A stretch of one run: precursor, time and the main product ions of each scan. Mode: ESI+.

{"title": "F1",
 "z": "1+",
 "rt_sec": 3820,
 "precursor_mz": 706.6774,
 "peaks": [[107.131,44],[121.100,41],[157.129,45],[181.055,49],[184.072,999],[199.077,40],[264.267,153],[453.217,107],[454.222,120],[580.359,100],[618.966,41]]}

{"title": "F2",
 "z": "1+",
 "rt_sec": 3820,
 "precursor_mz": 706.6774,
 "peaks": [[339.828,54],[454.247,48],[479.565,224],[489.964,67],[579.371,241],[580.360,999],[581.533,111],[587.623,54],[588.547,42],[608.635,134],[634.711,98],[642.670,82],[688.643,71],[689.608,68]]}

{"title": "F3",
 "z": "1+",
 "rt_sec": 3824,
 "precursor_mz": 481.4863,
 "peaks": [[389.406,49],[406.432,86],[407.382,178],[425.328,64],[426.441,379],[427.409,999]]}

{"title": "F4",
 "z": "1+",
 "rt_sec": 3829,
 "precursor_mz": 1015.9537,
 "peaks": [[313.131,94],[374.198,88],[389.367,174],[403.265,141],[404.236,149],[428.358,101],[609.555,116],[610.475,119],[628.485,278],[629.592,504],[630.641,876],[631.572,603],[634.590,207],[635.566,227],[636.655,151],[705.416,101],[733.635,175],[734.612,561],[804.643,92],[926.940,87],[927.930,129],[955.861,246],[956.660,121],[957.814,95],[980.699,86],[997.333,143],[997.937,999],[999.015,224]]}

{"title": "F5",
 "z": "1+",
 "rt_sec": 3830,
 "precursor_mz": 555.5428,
 "peaks": [[136.892,40],[197.072,44],[204.868,42],[213.115,119],[231.024,32],[246.772,39],[289.061,34],[290.911,55],[310.681,35],[311.349,66],[315.192,148],[317.387,84],[400.409,110],[402.428,42],[418.490,29],[448.433,28],[455.274,136],[461.388,48],[465.389,130],[472.246,27],[473.527,26],[496.475,150],[499.401,274],[509.226,95],[509.964,27],[527.380,105],[528.763,52],[555.543,999]]}

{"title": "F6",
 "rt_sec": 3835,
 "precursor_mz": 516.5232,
 "peaks": [[136.000,999],[158.001,382],[169.923,295],[184.005,173],[201.049,431],[320.676,432],[386.993,514],[406.131,225],[410.670,400],[415.858,344],[417.288,268]]}

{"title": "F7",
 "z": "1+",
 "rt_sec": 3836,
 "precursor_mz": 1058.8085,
 "peaks": [[403.303,476],[422.257,194],[430.219,248],[431.333,534],[432.306,999],[433.278,182],[447.299,393],[452.239,186],[471.738,223],[493.657,219],[651.621,364],[652.475,206],[658.779,212],[727.380,200],[749.690,530],[776.547,604],[777.588,618],[806.566,322],[946.972,221],[950.830,193],[960.000,258],[961.062,173],[998.923,395],[999.883,191],[1022.908,178],[1027.162,242],[1040.874,823],[1054.506,171]]}

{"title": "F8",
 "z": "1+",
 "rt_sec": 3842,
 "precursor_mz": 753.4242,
 "peaks": [[339.995,193],[361.412,325],[379.384,999],[736.347,330]]}

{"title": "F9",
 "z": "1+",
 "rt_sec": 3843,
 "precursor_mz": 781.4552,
 "peaks": [[264.994,243],[292.350,205],[307.024,434],[415.374,251],[422.714,335],[513.519,377],[520.408,180],[539.376,211],[543.289,537],[568.586,310],[569.676,174],[588.543,331],[589.744,194],[596.432,210],[600.645,341],[601.730,999],[631.533,242],[639.540,239],[655.878,292],[657.682,267],[721.303,235],[722.501,217],[738.727,591],[743.951,223],[745.709,359],[754.771,333],[763.700,920],[767.194,191]]}

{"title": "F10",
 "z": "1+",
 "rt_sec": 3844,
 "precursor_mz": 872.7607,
 "peaks": [[184.120,194],[185.046,95],[275.027,69],[312.367,90],[343.244,45],[466.507,53],[503.285,65],[506.409,61],[512.412,62],[588.313,46],[590.570,74],[598.520,999],[599.508,152],[606.119,124],[620.957,58],[625.611,48],[687.653,129],[718.386,47],[752.321,58],[753.787,47],[770.663,46],[812.216,119],[814.810,60],[829.876,131],[830.724,56],[836.909,98],[854.631,305],[864.350,149]]}

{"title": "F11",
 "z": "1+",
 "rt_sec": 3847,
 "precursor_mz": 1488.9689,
 "peaks": [[341.393,177],[540.866,126],[649.716,154],[688.106,122],[702.451,147],[744.654,159],[838.570,196],[847.649,257],[848.466,130],[849.279,141],[850.533,182],[862.482,195],[874.543,221],[875.887,265],[893.565,404],[897.401,187],[912.377,188],[980.904,158],[1025.073,135],[1028.415,143],[1129.676,134],[1135.943,139],[1187.660,169],[1207.790,142],[1359.957,152],[1371.169,157],[1405.888,147],[1471.121,999]]}

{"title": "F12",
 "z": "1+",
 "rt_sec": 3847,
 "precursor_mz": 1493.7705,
 "peaks": [[91.054,44],[95.085,58],[119.085,46],[256.957,103],[274.968,999],[311.257,138],[337.273,138],[597.488,140],[623.501,156],[1297.554,72]]}

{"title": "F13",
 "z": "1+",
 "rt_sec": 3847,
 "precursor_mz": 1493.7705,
 "peaks": [[597.576,234],[623.492,253],[853.505,45],[871.433,889],[872.191,52],[897.472,999],[921.560,57]]}

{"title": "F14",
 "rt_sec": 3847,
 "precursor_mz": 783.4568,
 "peaks": [[146.981,51],[164.008,52],[184.073,999],[185.077,102],[600.506,67],[724.502,51],[740.561,82]]}

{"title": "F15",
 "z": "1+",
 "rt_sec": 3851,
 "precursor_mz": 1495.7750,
 "peaks": [[91.054,49],[93.070,42],[95.085,51],[176.992,58],[256.957,120],[274.968,999],[275.972,65],[311.257,89],[312.259,51],[337.272,73],[338.275,50],[597.484,89],[598.488,95],[623.500,49],[624.509,52],[1297.425,101]]}

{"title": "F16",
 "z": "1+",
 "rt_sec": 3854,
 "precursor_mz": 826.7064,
 "peaks": [[265.119,89],[614.796,44],[634.755,84],[644.739,110],[645.549,135],[646.709,999],[648.614,136],[663.693,153],[664.624,408],[667.235,42],[673.587,228],[719.541,41],[767.652,64],[771.462,115],[783.506,63],[803.956,49],[808.696,280],[809.793,74]]}

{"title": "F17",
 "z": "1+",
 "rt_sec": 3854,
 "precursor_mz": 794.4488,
 "peaks": [[154.086,42],[184.073,183],[237.929,40],[252.266,145],[264.268,999],[282.278,116],[566.409,43],[653.537,51],[753.417,60]]}

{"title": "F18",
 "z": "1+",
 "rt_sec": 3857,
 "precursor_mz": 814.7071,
 "peaks": [[120.966,133],[164.008,149],[184.073,999],[185.076,63],[207.997,188],[607.553,40],[651.532,99],[673.514,373]]}

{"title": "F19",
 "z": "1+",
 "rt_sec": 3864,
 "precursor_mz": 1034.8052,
 "peaks": [[428.278,999],[429.247,404],[447.227,180],[450.432,220],[465.436,368],[617.396,173],[627.638,256],[628.723,155],[645.779,200],[651.541,221],[652.742,475],[653.513,487],[654.541,327],[690.678,154],[712.606,227],[724.594,219],[725.471,431],[726.648,437],[750.519,229],[879.007,152],[900.699,201],[945.942,191],[992.359,154],[1001.626,188],[1016.183,185],[1016.980,321],[1018.068,218],[1025.344,200]]}

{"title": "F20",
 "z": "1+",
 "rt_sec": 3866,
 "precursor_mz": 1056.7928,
 "peaks": [[430.214,77],[649.595,356],[651.587,999],[747.565,238]]}

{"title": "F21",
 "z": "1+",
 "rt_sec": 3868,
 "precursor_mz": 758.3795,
 "peaks": [[183.960,790],[281.031,168],[306.188,51],[355.065,43],[361.166,45],[392.380,280],[393.362,43],[420.322,67],[429.220,90],[430.155,80],[433.489,133],[446.279,50],[476.495,103],[504.222,124],[575.926,46],[615.522,58],[658.726,51],[687.748,78],[698.583,49],[699.590,239],[700.595,130],[701.545,47],[702.463,92],[713.344,57],[730.804,60],[740.634,999],[741.602,521],[742.593,88]]}

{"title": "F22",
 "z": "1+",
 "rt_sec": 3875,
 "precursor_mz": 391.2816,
 "peaks": [[97.136,100],[109.118,191],[113.135,183],[121.111,61],[122.946,272],[141.015,62],[168.051,166],[169.109,180],[177.154,193],[195.166,417],[205.085,234],[228.169,110],[247.779,89],[264.311,70],[278.054,54],[279.164,373],[293.349,134],[315.675,109],[350.763,92],[362.143,49],[363.431,96],[373.369,999],[376.151,122],[386.476,63]]}

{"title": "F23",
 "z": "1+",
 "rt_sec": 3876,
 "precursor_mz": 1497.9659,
 "peaks": [[95.085,75],[176.992,93],[191.895,57],[238.072,54],[256.958,115],[274.183,55],[274.968,999],[451.226,62],[517.111,55],[586.663,64],[596.910,64],[600.506,130],[625.511,67],[938.788,60],[1004.662,63],[1151.145,75],[1262.993,85],[1297.967,232],[1320.519,59],[1343.083,69],[1450.733,60]]}

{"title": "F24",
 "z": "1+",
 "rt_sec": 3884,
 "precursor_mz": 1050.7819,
 "peaks": [[398.421,20],[408.264,14],[424.283,42],[446.350,45],[467.181,16],[526.397,133],[544.484,37],[603.707,14],[605.627,13],[627.982,20],[628.779,20],[630.693,20],[666.423,29],[690.545,28],[710.614,13],[725.660,39],[743.818,21],[746.598,90],[764.567,246],[766.603,63],[794.725,21],[867.547,36],[991.664,44],[992.898,16],[994.568,17],[1016.008,22],[1032.639,32],[1050.777,999]]}

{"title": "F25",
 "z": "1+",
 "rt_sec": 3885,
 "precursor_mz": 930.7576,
 "peaks": [[225.856,181],[245.141,233],[302.112,214],[368.196,350],[509.323,473],[564.613,245],[576.790,207],[602.150,230],[628.595,211],[649.286,240],[688.652,394],[700.908,228],[715.730,279],[735.668,219],[743.450,603],[758.895,217],[788.824,405],[795.820,189],[842.670,178],[856.772,265],[860.640,178],[870.462,266],[875.600,219],[904.663,252],[912.059,599],[913.017,999],[913.949,240],[921.012,266]]}

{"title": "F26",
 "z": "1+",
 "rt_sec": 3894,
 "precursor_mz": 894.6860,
 "peaks": [[146.981,999],[184.073,83],[467.252,53],[689.643,384],[711.624,666],[835.617,182],[894.689,66]]}

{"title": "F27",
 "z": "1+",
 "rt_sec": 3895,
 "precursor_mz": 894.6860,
 "peaks": [[621.482,43],[711.704,186],[835.683,999],[836.749,69]]}

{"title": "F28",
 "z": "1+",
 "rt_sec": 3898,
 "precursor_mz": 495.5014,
 "peaks": [[403.406,53],[420.393,60],[421.405,181],[439.224,212],[440.425,409],[441.453,999]]}

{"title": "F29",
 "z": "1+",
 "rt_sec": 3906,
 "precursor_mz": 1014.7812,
 "peaks": [[93.070,46],[95.085,51],[279.267,72],[282.278,195],[310.310,319],[385.273,134],[532.544,855],[612.510,53],[630.520,999]]}

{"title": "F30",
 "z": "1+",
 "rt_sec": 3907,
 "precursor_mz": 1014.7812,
 "peaks": [[550.567,76],[607.564,72],[630.616,999],[996.267,69],[996.910,376]]}

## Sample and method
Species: Mus musculus
Instrument: LTQ Orbitrap Velos
Study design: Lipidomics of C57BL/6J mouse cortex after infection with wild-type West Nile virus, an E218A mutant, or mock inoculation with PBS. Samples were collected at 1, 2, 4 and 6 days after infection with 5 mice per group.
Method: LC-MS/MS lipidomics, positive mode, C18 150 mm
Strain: C57BL/6J
Time: 6 days
Material: brain cortex
Treatment: wild-type West Nile virus
Extract: MPLEx chloroform/methanol, lipid phase
Project: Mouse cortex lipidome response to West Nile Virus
